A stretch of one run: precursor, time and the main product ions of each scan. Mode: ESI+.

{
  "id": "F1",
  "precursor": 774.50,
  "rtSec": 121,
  "msms": {"135.0021": 51,"203.0529": 76,"219.0255": 42,"304.9798": 40,"359.0325": 100,"383.1190": 35,"488.6529": 39,"490.6517": 39,"548.6172": 51,"550.6085": 43,"602.7014": 50,"604.5730": 45,"606.5670": 43,"608.5751": 48,"644.7134": 43,"664.5342": 42,"666.5327": 48,"668.5320": 51,"678.8058": 54,"680.8006": 52,"682.5032": 54,"694.7751": 41,"696.7765": 48,"714.8367": 36,"753.8690": 34,"756.9353": 53,"758.2370": 39,"762.8524": 57}
}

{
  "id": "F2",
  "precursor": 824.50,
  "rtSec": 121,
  "msms": {"135.0018": 37,"203.0531": 100,"304.9762": 38,"359.0280": 88,"383.1171": 40,"564.8985": 43,"620.8452": 69,"622.8459": 45,"638.8251": 35,"696.7995": 40,"714.7178": 42,"714.7693": 36,"716.9321": 40,"730.7268": 37,"732.7607": 40,"736.7674": 64,"738.7667": 83,"750.8044": 50,"756.7187": 54,"756.9276": 41,"762.6161": 37,"766.7139": 41,"774.7654": 39,"782.4440": 61,"794.6013": 67,"804.8477": 37,"818.8783": 46,"822.7876": 39}
}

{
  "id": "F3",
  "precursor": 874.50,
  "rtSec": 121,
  "msms": {"135.0015": 46,"203.0527": 97,"219.0233": 49,"304.9808": 43,"359.0294": 79,"586.9678": 49,"644.9001": 45,"678.8041": 67,"680.8040": 100,"702.6655": 44,"764.7991": 50,"774.8746": 43,"776.6021": 49,"782.4328": 49,"794.7205": 95,"796.7216": 47,"800.5835": 64,"804.8525": 45,"806.8027": 56,"808.7676": 61,"814.6877": 53,"818.5678": 56,"836.5229": 46,"850.5634": 44,"851.2723": 56,"851.8429": 57,"852.4926": 62,"857.7930": 43}
}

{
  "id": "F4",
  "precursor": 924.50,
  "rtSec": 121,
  "msms": {"203.0520": 100,"219.0233": 60,"359.0266": 51,"586.7501": 47,"679.8391": 67,"680.8140": 63,"696.7850": 49,"725.7613": 61,"762.7481": 76,"768.7159": 65,"778.6852": 49,"794.7170": 50,"796.7256": 53,"798.7214": 64,"806.8451": 59,"812.7089": 53,"846.5240": 51,"856.7547": 50,"866.6733": 47,"868.7513": 76,"879.6849": 48,"885.7058": 86,"889.6315": 72,"900.8514": 95,"902.5251": 48,"904.7607": 48,"908.6945": 49,"915.6100": 69}
}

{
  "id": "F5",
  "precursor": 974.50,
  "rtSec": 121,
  "msms": {"203.0541": 46,"762.7253": 48,"764.7546": 43,"774.7484": 85,"790.5942": 45,"790.7802": 43,"798.4022": 62,"802.4085": 58,"814.6934": 50,"856.6831": 63,"858.6271": 47,"864.7661": 43,"868.7230": 100,"872.5704": 54,"872.7518": 43,"878.6464": 43,"896.6897": 68,"897.7119": 60,"906.7897": 66,"916.8024": 49,"952.6631": 45,"956.2897": 50,"961.6636": 54,"962.5366": 43,"962.7108": 59,"962.9034": 45,"968.2954": 68,"969.7427": 48}
}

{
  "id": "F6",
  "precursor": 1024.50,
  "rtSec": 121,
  "msms": {"782.4438": 100,"794.4327": 40,"796.7271": 44,"800.4052": 57,"802.3976": 49,"816.6375": 49,"822.7086": 41,"851.7628": 58,"853.8619": 54,"918.7206": 46,"923.5952": 41,"926.7191": 39,"932.6381": 59,"934.7720": 39,"948.5889": 40,"961.5892": 48,"964.7930": 49,"980.7541": 40,"991.6920": 40,"1001.6609": 45,"1004.5981": 41,"1006.4642": 54,"1006.8882": 41,"1010.7043": 48,"1011.3618": 72,"1011.9134": 41,"1017.7845": 50,"1022.7499": 46}
}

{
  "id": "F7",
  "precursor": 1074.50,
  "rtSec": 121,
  "msms": {"812.6849": 55,"912.5895": 60,"914.5364": 63,"921.6299": 58,"928.8187": 58,"950.7778": 51,"961.6883": 59,"964.7755": 59,"965.7007": 100,"968.6131": 65,"969.7905": 65,"980.8203": 66,"982.6210": 60,"1012.3942": 55,"1024.4318": 55,"1036.7860": 78,"1050.6434": 62,"1050.8296": 62,"1051.4478": 50,"1051.6630": 57,"1052.6049": 62,"1054.5944": 51,"1056.7385": 62,"1059.7118": 71,"1064.6857": 68,"1065.7534": 51,"1066.9366": 51,"1068.5295": 57}
}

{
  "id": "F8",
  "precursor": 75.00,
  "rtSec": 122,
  "msms": {"53.0042": 2,"53.0400": 2,"55.0550": 7,"56.0505": 5,"57.0573": 5,"58.0675": 3,"59.0600": 43,"59.8622": 3,"60.0452": 100,"61.0407": 23,"70.0653": 6,"72.0794": 3}
}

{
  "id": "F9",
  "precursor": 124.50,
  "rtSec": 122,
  "msms": {"55.0532": 52,"56.0487": 45,"57.0556": 16,"58.0647": 82,"59.0491": 18,"59.0718": 27,"60.0441": 27,"60.0807": 9,"61.0106": 25,"61.0380": 16,"65.0381": 14,"69.0698": 9,"70.0643": 65,"72.0802": 100,"73.0641": 11,"77.0379": 15,"83.0576": 13,"84.0447": 14,"84.0793": 40,"87.0469": 10,"90.0539": 19,"91.0522": 9,"104.0536": 12,"104.1063": 14,"114.0659": 28,"116.0702": 11,"118.0865": 100,"119.0884": 9}
}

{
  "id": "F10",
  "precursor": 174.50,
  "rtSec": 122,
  "msms": {"56.0489": 12,"57.0321": 9,"58.0646": 10,"59.0598": 17,"60.0802": 18,"70.0642": 79,"80.9462": 19,"84.0795": 17,"85.0278": 22,"96.0175": 10,"100.0745": 28,"102.0897": 11,"103.0386": 22,"116.0696": 17,"118.0848": 19,"124.0139": 9,"126.0289": 16,"130.0853": 15,"135.0017": 35,"141.0406": 40,"143.1162": 11,"145.0488": 9,"152.0076": 26,"157.0958": 72,"158.1020": 15,"162.1123": 100,"163.1173": 12,"169.0348": 91}
}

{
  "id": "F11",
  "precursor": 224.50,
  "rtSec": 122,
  "msms": {"80.9468": 17,"82.9437": 5,"85.0280": 7,"127.1210": 5,"129.0694": 5,"135.0027": 100,"136.0068": 8,"149.0225": 16,"157.0983": 11,"159.0663": 5,"162.0499": 7,"164.9221": 8,"169.0368": 32,"177.1279": 5,"191.0190": 23,"203.0534": 100,"203.1428": 5,"204.0573": 9,"204.1260": 5,"205.0697": 10,"205.1604": 36,"206.1597": 6,"209.0560": 5,"213.0019": 5,"217.1188": 5,"219.1749": 5,"220.1826": 10,"221.0674": 6}
}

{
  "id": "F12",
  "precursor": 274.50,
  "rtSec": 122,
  "msms": {"80.9483": 29,"82.9457": 11,"96.9231": 7,"104.1078": 7,"121.0319": 4,"125.0003": 4,"135.0046": 58,"149.0248": 100,"150.0289": 9,"150.9782": 15,"161.0980": 4,"162.0513": 19,"164.9228": 12,"165.0170": 4,"194.0245": 5,"203.0548": 24,"205.0858": 6,"213.0018": 21,"214.0047": 6,"221.0212": 9,"225.0352": 4,"229.2157": 4,"234.9850": 16,"244.1269": 4,"257.1562": 4,"258.1122": 9,"262.1315": 9,"267.0607": 9}
}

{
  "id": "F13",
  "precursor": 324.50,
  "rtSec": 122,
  "msms": {"80.9469": 8,"82.9447": 3,"135.0023": 100,"136.0058": 4,"142.9403": 3,"150.9771": 8,"160.0367": 2,"162.0495": 10,"164.0314": 2,"164.9213": 10,"169.0352": 5,"191.0395": 5,"194.0221": 7,"203.0533": 15,"213.0007": 7,"234.9815": 14,"270.9613": 9,"301.1450": 3,"302.1319": 3,"304.9736": 3,"315.0059": 4}
}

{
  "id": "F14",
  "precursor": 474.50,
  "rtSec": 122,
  "msms": {"135.0043": 100,"147.0673": 13,"150.9778": 12,"164.9234": 17,"194.0247": 12,"213.0019": 11,"221.0857": 12,"234.9842": 65,"247.0197": 17,"250.9584": 13,"256.8243": 11,"270.9639": 24,"292.9428": 11,"304.9795": 19,"315.0037": 12,"341.0226": 43,"342.0222": 21,"343.0228": 12,"346.9970": 13,"359.0329": 41,"362.9378": 14,"364.9309": 13,"404.9590": 11,"424.9944": 18,"429.0923": 20,"430.0971": 13,"445.1281": 30,"446.1229": 14}
}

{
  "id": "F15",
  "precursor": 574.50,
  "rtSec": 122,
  "msms": {"135.0020": 100,"150.9765": 29,"234.9823": 81,"250.9554": 20,"270.9601": 28,"292.9421": 30,"304.9745": 43,"315.0069": 24,"325.0147": 20,"346.9969": 27,"350.8982": 33,"359.0301": 97,"368.8708": 20,"403.0128": 29,"404.9521": 41,"408.8606": 25,"424.9927": 21,"446.9732": 55,"462.9194": 32,"464.9093": 23,"482.9564": 19,"504.9273": 26,"520.9161": 30,"540.9079": 34,"556.8856": 19,"558.8875": 23,"564.8704": 20,"566.9032": 19}
}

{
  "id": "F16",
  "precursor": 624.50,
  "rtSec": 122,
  "msms": {"135.0036": 51,"150.9773": 18,"203.0538": 21,"221.0846": 17,"234.9815": 27,"270.9609": 19,"304.9751": 22,"346.9967": 26,"355.0675": 42,"356.0770": 18,"359.0314": 70,"366.8709": 17,"404.9548": 26,"446.9732": 40,"504.9312": 28,"516.9650": 25,"520.8918": 27,"528.7690": 17,"540.9145": 30,"542.9096": 24,"566.9062": 17,"598.8752": 24,"600.8655": 34,"610.1861": 100,"611.1871": 61,"612.1891": 47,"613.1868": 20,"615.1603": 17}
}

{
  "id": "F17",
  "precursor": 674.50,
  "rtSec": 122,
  "msms": {"135.0019": 80,"150.9754": 29,"203.0535": 78,"234.9826": 47,"304.9764": 41,"346.9953": 52,"350.8977": 33,"359.0286": 100,"403.0175": 27,"404.9514": 44,"416.9876": 37,"418.9801": 28,"429.0824": 28,"446.9709": 86,"459.0011": 30,"462.9352": 71,"504.9359": 58,"516.9706": 28,"520.9167": 33,"540.9105": 30,"542.9182": 27,"562.8921": 38,"574.9182": 32,"576.9232": 35,"578.8594": 27,"620.8459": 29,"622.8480": 42,"634.8875": 28}
}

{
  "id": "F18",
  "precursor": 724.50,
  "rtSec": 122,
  "msms": {"135.0033": 48,"203.0543": 89,"219.0291": 49,"350.9050": 35,"359.0331": 100,"404.9561": 32,"410.8631": 33,"446.9779": 48,"462.9562": 47,"504.9370": 56,"518.9521": 32,"520.9198": 33,"538.8101": 36,"540.9142": 32,"600.8956": 36,"620.8566": 46,"622.8507": 36,"624.8530": 31,"632.8742": 32,"636.8173": 54,"638.8252": 49,"640.7773": 39,"658.8170": 48,"678.8051": 48,"694.7809": 32,"696.8006": 47,"704.8871": 45,"712.9103": 44}
}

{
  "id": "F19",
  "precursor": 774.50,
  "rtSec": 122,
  "msms": {"135.0024": 53,"203.0533": 74,"359.0329": 100,"430.6997": 41,"446.9773": 52,"462.9284": 49,"504.9386": 31,"562.8936": 46,"564.8892": 34,"580.8627": 44,"588.8879": 33,"606.5745": 34,"608.5728": 35,"620.8418": 32,"624.5435": 33,"646.8601": 34,"664.5304": 57,"666.5227": 36,"668.5284": 33,"678.8058": 55,"680.8038": 51,"682.8070": 37,"694.7977": 46,"696.7611": 43,"698.7665": 37,"718.7874": 35,"732.7311": 33,"756.7633": 36}
}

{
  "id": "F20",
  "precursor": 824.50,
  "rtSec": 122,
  "msms": {"135.0040": 48,"203.0541": 82,"359.0291": 80,"504.9361": 48,"520.9127": 36,"564.8955": 38,"620.8568": 100,"622.8514": 76,"624.8496": 45,"632.9530": 46,"636.8394": 42,"640.8190": 41,"648.8675": 43,"660.6624": 52,"678.8213": 68,"680.8080": 71,"682.8040": 57,"696.7886": 65,"710.8747": 42,"716.9117": 40,"738.7751": 57,"740.7603": 46,"754.7435": 59,"772.7183": 44,"773.8827": 41,"774.7548": 43,"802.4077": 44,"804.7593": 37}
}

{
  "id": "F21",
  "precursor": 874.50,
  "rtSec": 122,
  "msms": {"203.0508": 58,"219.0275": 52,"680.8037": 71,"682.8018": 69,"694.7864": 61,"696.7881": 56,"700.8022": 50,"740.7852": 67,"764.7780": 53,"768.7771": 58,"774.7525": 50,"776.7510": 59,"780.7657": 100,"782.4570": 49,"788.5959": 70,"788.7786": 55,"796.7202": 72,"798.7216": 90,"806.8646": 56,"808.7299": 57,"810.7087": 85,"816.7018": 56,"824.7353": 58,"834.5526": 55,"848.8408": 54,"852.7122": 72,"857.5452": 49,"860.8104": 50}
}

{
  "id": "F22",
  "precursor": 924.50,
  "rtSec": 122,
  "msms": {"203.0542": 83,"564.8989": 59,"622.8489": 67,"694.8028": 84,"712.8101": 82,"716.9072": 56,"732.8599": 83,"736.7774": 68,"742.7574": 58,"760.7683": 69,"782.7691": 70,"811.7734": 71,"814.6860": 71,"826.8032": 78,"830.8374": 58,"834.7861": 58,"855.6163": 56,"856.7412": 59,"870.5826": 79,"880.8620": 91,"886.8346": 100,"902.7353": 58,"906.2718": 61,"907.2621": 93,"907.7252": 63,"910.7803": 55,"911.8271": 64,"922.0119": 64}
}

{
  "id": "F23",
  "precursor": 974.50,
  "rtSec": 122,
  "msms": {"203.0510": 60,"680.8170": 52,"742.6669": 44,"764.5745": 49,"778.8443": 65,"782.4398": 50,"784.4404": 46,"794.7185": 54,"808.8237": 57,"810.7716": 68,"834.7064": 63,"852.7734": 100,"854.6904": 52,"858.7062": 48,"866.7325": 54,"874.8065": 56,"875.8270": 48,"880.7350": 61,"882.6683": 79,"889.7062": 45,"898.6342": 57,"916.6375": 58,"924.9383": 46,"954.7531": 44,"960.5850": 47,"962.5792": 53,"963.7302": 55,"965.6065": 47}
}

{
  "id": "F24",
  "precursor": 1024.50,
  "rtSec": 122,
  "msms": {"203.0535": 58,"219.0302": 77,"782.4327": 67,"786.4584": 52,"800.4242": 62,"821.7390": 55,"828.8173": 53,"840.8865": 61,"852.7579": 66,"855.7403": 51,"864.8686": 67,"866.7543": 65,"882.7413": 60,"919.7805": 53,"920.7905": 72,"940.6674": 56,"941.8141": 59,"942.7505": 54,"960.6882": 65,"966.7941": 57,"971.5920": 98,"988.5029": 66,"1000.7003": 100,"1002.7588": 72,"1004.7740": 72,"1006.7712": 64,"1014.6738": 81,"1020.7571": 67}
}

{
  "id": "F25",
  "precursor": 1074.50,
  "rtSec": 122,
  "msms": {"203.0508": 53,"219.0270": 48,"859.5783": 45,"874.7831": 45,"882.6652": 46,"894.5831": 46,"946.8091": 42,"953.2862": 42,"963.7884": 53,"966.6943": 51,"972.8895": 48,"973.8148": 42,"978.7392": 90,"979.7645": 48,"980.7239": 43,"984.3671": 48,"985.7190": 69,"1001.6660": 57,"1002.7314": 54,"1009.8585": 43,"1022.5683": 49,"1038.6578": 49,"1049.6713": 42,"1052.7953": 89,"1057.3141": 50,"1060.4097": 72,"1060.6965": 53,"1062.6382": 100}
}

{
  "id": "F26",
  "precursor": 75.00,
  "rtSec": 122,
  "msms": {"53.0013": 6,"55.0174": 3,"55.0539": 12,"56.0483": 7,"57.0571": 8,"58.0621": 3,"59.0577": 60,"60.0432": 100,"61.0387": 24,"65.0371": 4,"69.0427": 6,"70.0649": 4,"72.0817": 6,"73.0614": 2}
}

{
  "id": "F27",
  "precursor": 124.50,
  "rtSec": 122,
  "msms": {"55.0553": 45,"56.0505": 26,"57.0592": 17,"58.0662": 66,"59.0502": 10,"59.0731": 15,"60.0458": 28,"60.0810": 10,"61.0110": 15,"61.0411": 11,"67.0550": 9,"70.0661": 63,"71.0595": 13,"72.0815": 67,"73.0653": 9,"80.9484": 9,"83.0584": 16,"84.0459": 15,"84.0818": 30,"90.0560": 17,"104.0535": 8,"104.1063": 10,"109.0122": 10,"114.0659": 22,"116.0705": 11,"118.0863": 100,"119.0890": 8,"121.0346": 9}
}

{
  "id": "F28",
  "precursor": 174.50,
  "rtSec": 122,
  "msms": {"56.0507": 14,"59.0646": 12,"60.0816": 17,"61.0119": 8,"69.0094": 8,"70.0660": 81,"80.9493": 16,"84.0824": 19,"85.0303": 17,"96.0195": 12,"100.0775": 31,"103.0399": 29,"116.0723": 17,"118.0881": 20,"126.0311": 16,"130.0886": 12,"135.0049": 37,"141.0425": 43,"143.1172": 14,"149.0244": 9,"152.0103": 37,"157.0989": 69,"158.0984": 16,"162.1142": 92,"163.1173": 12,"169.0374": 100,"170.0406": 9,"171.0790": 9}
}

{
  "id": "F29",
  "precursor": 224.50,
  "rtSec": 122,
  "msms": {"70.0650": 5,"80.9470": 21,"82.9448": 6,"85.0276": 5,"129.0708": 4,"135.0035": 97,"141.0407": 7,"144.1020": 5,"149.0242": 11,"150.9778": 5,"152.0096": 5,"157.0984": 13,"159.0641": 6,"164.9225": 7,"169.0372": 45,"177.1311": 7,"191.0184": 27,"203.0534": 100,"203.1418": 5,"204.0556": 11,"204.1236": 8,"205.0674": 9,"205.1591": 26,"207.1807": 4,"212.9980": 8,"217.1312": 7,"219.1771": 5,"220.1832": 8}
}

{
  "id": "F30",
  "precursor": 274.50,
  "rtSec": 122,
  "msms": {"80.9488": 22,"82.9456": 13,"96.9221": 7,"98.9196": 3,"104.1076": 6,"121.0293": 5,"125.0021": 4,"135.0045": 52,"136.0075": 3,"149.0251": 100,"150.0276": 12,"150.9777": 13,"162.0509": 14,"164.9228": 11,"194.0249": 4,"203.0553": 23,"205.0887": 9,"213.0018": 21,"214.0092": 3,"216.1259": 3,"221.0190": 8,"225.0380": 4,"234.9836": 16,"258.1098": 13,"262.1321": 6,"263.0203": 3,"267.0630": 6,"269.0893": 3}
}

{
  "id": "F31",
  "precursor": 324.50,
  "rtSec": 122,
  "msms": {"80.9472": 7,"82.9447": 3,"135.0026": 100,"136.0054": 7,"142.9385": 3,"150.9771": 9,"160.0326": 2,"162.0498": 10,"164.9209": 10,"169.0355": 9,"191.0370": 5,"194.0237": 4,"197.9274": 2,"203.0532": 14,"204.0576": 2,"212.9992": 10,"234.9818": 14,"247.0205": 3,"270.9604": 8,"272.9579": 2,"301.1397": 3,"304.9821": 3,"315.0084": 4}
}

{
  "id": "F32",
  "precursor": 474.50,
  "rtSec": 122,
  "msms": {"135.0041": 100,"150.9775": 21,"164.9209": 21,"194.0255": 15,"207.0327": 15,"221.0852": 22,"234.9839": 86,"250.9578": 17,"270.9629": 45,"272.9581": 17,"281.0544": 19,"286.9323": 15,"304.9772": 26,"341.0209": 44,"342.0232": 17,"359.0346": 69,"362.9398": 16,"364.9390": 16,"403.0147": 32,"404.9547": 24,"408.8609": 16,"424.9934": 42,"429.0940": 35,"445.1188": 62,"446.1219": 34,"447.1173": 18,"460.9760": 19,"462.1478": 15}
}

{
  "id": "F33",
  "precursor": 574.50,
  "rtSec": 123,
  "msms": {"135.0032": 88,"203.0533": 23,"234.9826": 100,"250.9547": 35,"270.9626": 33,"292.9394": 34,"304.9774": 36,"315.0062": 24,"346.9998": 34,"350.8995": 31,"359.0320": 81,"362.9377": 23,"376.9118": 26,"403.0107": 52,"404.9543": 43,"410.8546": 29,"424.9944": 42,"446.9710": 70,"462.9257": 48,"464.9097": 23,"482.9546": 41,"504.9320": 48,"518.9304": 25,"520.9194": 22,"540.9124": 46,"542.9070": 26,"552.9346": 23,"562.8875": 26}
}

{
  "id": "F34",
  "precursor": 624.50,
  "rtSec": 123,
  "msms": {"135.0030": 68,"150.9763": 25,"203.0531": 48,"234.9817": 66,"250.9590": 30,"292.9399": 33,"304.9780": 32,"346.9940": 33,"350.8992": 42,"355.0728": 49,"359.0317": 65,"376.9149": 30,"403.0103": 32,"404.9523": 46,"424.9922": 38,"446.9748": 100,"462.9326": 37,"482.9439": 27,"504.9343": 45,"520.8900": 29,"540.9047": 63,"542.9050": 40,"562.8859": 26,"578.8835": 34,"600.8670": 28,"610.1861": 95,"611.1831": 61,"612.1821": 51}
}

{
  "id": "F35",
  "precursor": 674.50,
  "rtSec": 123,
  "msms": {"135.0043": 49,"150.9777": 27,"203.0555": 75,"219.0264": 27,"234.9838": 32,"270.9626": 29,"304.9757": 46,"346.9975": 52,"350.9012": 38,"352.8947": 34,"359.0315": 88,"366.8749": 28,"403.0147": 32,"404.9547": 67,"410.8556": 26,"424.9948": 32,"446.9770": 100,"459.0125": 26,"462.9145": 27,"462.9577": 29,"482.9525": 33,"504.9363": 73,"506.9348": 25,"518.9604": 30,"520.9114": 30,"542.8980": 32,"562.8974": 38,"620.8633": 27}
}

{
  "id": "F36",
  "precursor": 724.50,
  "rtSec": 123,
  "msms": {"135.0032": 61,"203.0524": 69,"219.0284": 53,"359.0321": 84,"446.9743": 100,"462.9475": 66,"482.9493": 56,"504.9377": 66,"522.9218": 48,"540.9167": 53,"542.8887": 45,"562.8875": 47,"620.8614": 73,"628.9911": 62,"636.8196": 45,"638.8142": 55,"644.6946": 45,"656.8267": 49,"658.8294": 87,"672.7937": 54,"674.8078": 65,"678.8154": 59,"680.8247": 55,"682.8245": 46,"694.8041": 49,"702.8873": 47,"708.7643": 47,"721.8976": 48}
}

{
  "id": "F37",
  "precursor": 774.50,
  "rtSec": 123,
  "msms": {"135.0048": 51,"203.0542": 97,"219.0281": 40,"304.9804": 48,"359.0349": 75,"404.9566": 35,"446.9768": 100,"462.9563": 39,"490.6578": 47,"504.9354": 59,"520.9095": 42,"534.9144": 39,"562.9012": 49,"564.8914": 38,"578.8663": 46,"580.8596": 35,"598.8838": 54,"606.5780": 35,"620.8445": 40,"624.8645": 47,"666.5340": 39,"678.8088": 48,"680.8065": 62,"682.8091": 43,"691.9206": 37,"696.7697": 47,"735.7728": 35,"758.2330": 34}
}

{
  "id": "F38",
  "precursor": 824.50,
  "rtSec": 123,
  "msms": {"203.0535": 100,"219.0258": 40,"359.0299": 55,"564.8882": 53,"622.8467": 72,"636.8451": 45,"642.8447": 36,"656.8271": 46,"678.8175": 56,"680.8078": 75,"682.8288": 49,"694.8029": 78,"696.7828": 77,"708.8173": 49,"714.7813": 47,"716.8090": 44,"730.9104": 39,"732.7576": 49,"734.7523": 43,"736.7713": 40,"738.7656": 70,"746.8939": 36,"752.7369": 50,"754.7536": 51,"756.7093": 41,"774.7408": 49,"776.7497": 72,"808.5823": 50}
}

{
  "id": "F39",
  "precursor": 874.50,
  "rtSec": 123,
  "msms": {"203.0532": 100,"219.0274": 68,"359.0340": 39,"383.1168": 45,"678.8167": 77,"680.7756": 37,"680.8168": 41,"694.7902": 50,"696.7806": 47,"720.8178": 33,"730.9230": 35,"734.8689": 32,"736.7354": 36,"740.7660": 34,"754.7349": 34,"768.9111": 46,"770.8381": 42,"774.7487": 36,"780.7725": 33,"786.8468": 41,"788.9108": 36,"797.7574": 35,"810.7007": 50,"812.7209": 32,"814.6746": 36,"826.8511": 48,"842.9487": 39,"846.8395": 44}
}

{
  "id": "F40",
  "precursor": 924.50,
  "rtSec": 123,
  "msms": {"203.0538": 96,"219.0278": 50,"622.8522": 59,"680.8083": 79,"698.7734": 62,"706.8027": 52,"736.7495": 86,"738.7628": 55,"757.7396": 54,"798.7068": 55,"808.7258": 52,"812.7089": 100,"820.8286": 62,"822.7361": 60,"824.8770": 54,"830.8049": 50,"832.6754": 54,"832.8657": 54,"834.8598": 53,"836.7185": 55,"836.8405": 66,"857.7349": 50,"872.8478": 56,"874.8284": 56,"885.8292": 52,"888.7097": 62,"889.8755": 60,"922.0297": 49}
}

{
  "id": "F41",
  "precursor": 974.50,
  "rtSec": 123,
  "msms": {"203.0537": 100,"219.0286": 53,"706.8207": 50,"738.7740": 85,"740.7751": 93,"754.7701": 72,"762.8199": 71,"770.8782": 60,"790.8194": 52,"802.7369": 60,"813.8102": 60,"824.7853": 53,"842.9805": 58,"850.7863": 70,"860.8484": 62,"863.7103": 64,"866.7948": 73,"870.6751": 50,"872.8083": 62,"929.9075": 71,"930.8369": 85,"931.6740": 57,"936.7396": 57,"950.7643": 64,"954.9045": 62,"956.7401": 58,"966.6641": 56,"970.6884": 58}
}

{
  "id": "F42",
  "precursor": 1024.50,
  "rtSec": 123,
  "msms": {"203.0524": 85,"796.7131": 85,"822.8721": 72,"846.7545": 94,"858.9254": 65,"872.6118": 65,"896.7941": 82,"904.6218": 72,"911.6694": 60,"924.6739": 67,"932.6485": 99,"941.7188": 61,"954.6349": 75,"958.8187": 62,"962.7286": 87,"964.7488": 62,"967.6913": 100,"968.6902": 66,"982.9036": 76,"986.7820": 60,"993.1953": 63,"994.8872": 63,"1000.7710": 76,"1004.5694": 89,"1006.7325": 70,"1014.3088": 65,"1018.6373": 71,"1022.5879": 77}
}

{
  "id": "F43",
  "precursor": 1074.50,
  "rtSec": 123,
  "msms": {"203.0516": 86,"880.6566": 66,"892.7653": 80,"944.6531": 72,"950.7512": 100,"952.7529": 87,"974.8463": 62,"983.7735": 63,"986.6343": 63,"989.6342": 60,"996.5906": 63,"996.6698": 57,"998.7185": 84,"1004.7306": 77,"1005.6036": 57,"1007.7317": 95,"1016.4365": 57,"1020.7191": 64,"1021.5193": 86,"1022.7128": 82,"1028.5969": 64,"1028.6891": 57,"1032.7106": 71,"1039.5768": 68,"1039.8207": 72,"1041.6522": 72,"1053.6235": 72,"1055.8597": 65}
}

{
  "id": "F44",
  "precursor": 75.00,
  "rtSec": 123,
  "msms": {"53.0023": 3,"53.0375": 4,"55.0166": 2,"55.0534": 8,"56.0500": 4,"57.0560": 5,"58.0260": 2,"58.0644": 2,"59.0574": 64,"59.8583": 2,"60.0431": 100,"61.0381": 30,"69.0449": 4,"70.0650": 4,"72.0801": 6}
}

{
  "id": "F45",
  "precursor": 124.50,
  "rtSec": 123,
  "msms": {"55.0543": 43,"56.0504": 34,"57.0573": 12,"58.0660": 85,"59.0495": 16,"59.0722": 22,"60.0453": 25,"61.0107": 22,"61.0397": 15,"65.0397": 15,"70.0657": 65,"71.0659": 9,"72.0808": 82,"73.0649": 11,"77.0393": 9,"80.9489": 8,"83.0605": 8,"84.0450": 24,"84.0813": 36,"90.0547": 16,"91.0540": 10,"104.0540": 10,"104.1070": 13,"109.0118": 7,"114.0638": 24,"116.0694": 17,"118.0852": 100,"121.0303": 9}
}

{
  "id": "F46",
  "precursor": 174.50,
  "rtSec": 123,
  "msms": {"55.0301": 8,"56.0505": 12,"58.0661": 8,"59.0619": 11,"60.0811": 13,"70.0657": 65,"80.9487": 13,"84.0815": 18,"85.0282": 16,"96.0203": 14,"100.0767": 21,"103.0403": 17,"110.0710": 8,"116.0714": 17,"118.0878": 15,"126.0309": 19,"130.0900": 10,"135.0043": 26,"141.0423": 55,"143.1189": 12,"149.0249": 9,"152.0107": 31,"157.0987": 54,"158.1029": 12,"162.1141": 73,"163.1174": 11,"169.0374": 100,"170.0399": 12}
}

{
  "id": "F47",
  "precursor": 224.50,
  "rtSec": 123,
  "msms": {"70.0653": 6,"80.9470": 26,"82.9435": 8,"85.0273": 6,"126.0295": 7,"129.0675": 6,"135.0027": 100,"141.0406": 8,"145.1003": 6,"149.0228": 20,"152.0101": 7,"157.0969": 13,"159.0650": 7,"162.0512": 7,"164.9204": 9,"169.0362": 58,"177.1290": 6,"191.0177": 39,"203.0532": 91,"204.0567": 11,"204.1256": 8,"205.0693": 8,"205.1585": 39,"206.1623": 6,"211.0734": 5,"213.0000": 7,"219.1781": 9,"220.1843": 10}
}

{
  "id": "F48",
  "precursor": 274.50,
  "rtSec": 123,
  "msms": {"80.9469": 24,"82.9438": 12,"96.9201": 7,"104.1059": 8,"121.0271": 4,"125.0002": 4,"135.0012": 56,"149.0222": 100,"150.0239": 12,"150.9755": 12,"162.0489": 18,"164.9200": 13,"169.0345": 4,"194.0228": 5,"203.0527": 25,"205.0862": 7,"212.9979": 30,"214.0016": 7,"221.0181": 11,"228.9755": 4,"234.9797": 24,"239.1541": 4,"250.9545": 4,"258.1068": 13,"262.1269": 11,"267.0555": 12,"269.0750": 5,"270.9599": 5}
}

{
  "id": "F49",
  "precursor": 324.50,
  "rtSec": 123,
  "msms": {"80.9461": 7,"82.9441": 3,"96.9198": 3,"135.0025": 100,"136.0057": 4,"142.9380": 4,"150.9762": 11,"162.0509": 12,"164.9201": 11,"169.0356": 12,"174.0146": 2,"191.0366": 5,"194.0213": 5,"203.0524": 17,"212.9987": 11,"234.9820": 24,"260.9512": 3,"270.9578": 12,"272.9499": 4,"292.9483": 2,"301.1404": 4,"302.1284": 4,"304.9728": 3,"314.9996": 4}
}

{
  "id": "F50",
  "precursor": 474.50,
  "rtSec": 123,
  "msms": {"135.0039": 98,"147.0664": 17,"164.9226": 28,"207.0313": 18,"213.0010": 22,"221.0849": 17,"234.9837": 100,"247.0178": 17,"250.9594": 19,"270.9609": 56,"272.9564": 17,"286.9353": 17,"304.9787": 19,"325.0054": 19,"341.0199": 59,"342.0200": 17,"343.0182": 18,"346.9947": 21,"359.0310": 45,"369.1270": 16,"403.0094": 35,"404.9543": 17,"424.9922": 27,"429.0920": 40,"445.1203": 51,"446.1234": 17,"447.1203": 16,"460.9737": 16}
}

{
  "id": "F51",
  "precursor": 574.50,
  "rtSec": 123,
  "msms": {"135.0026": 78,"150.9767": 28,"203.0525": 23,"213.0002": 19,"234.9804": 100,"250.9540": 25,"270.9597": 26,"286.9339": 15,"292.9414": 22,"304.9763": 24,"346.9941": 23,"350.8950": 40,"359.0316": 60,"366.8749": 20,"376.9123": 26,"403.0086": 55,"404.9520": 28,"408.8569": 15,"424.9928": 34,"446.9729": 78,"447.9755": 18,"462.9379": 35,"464.9107": 16,"482.9503": 33,"498.9220": 15,"504.9417": 33,"518.9224": 15,"540.9042": 24}
}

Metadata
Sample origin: Homo sapiens
Instrument: TripleTOF 5600+
Run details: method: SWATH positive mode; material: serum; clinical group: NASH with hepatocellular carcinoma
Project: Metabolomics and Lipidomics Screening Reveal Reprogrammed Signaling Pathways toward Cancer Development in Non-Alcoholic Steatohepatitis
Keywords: NASH, HCC, Cancer, Metabolomics
MassIVE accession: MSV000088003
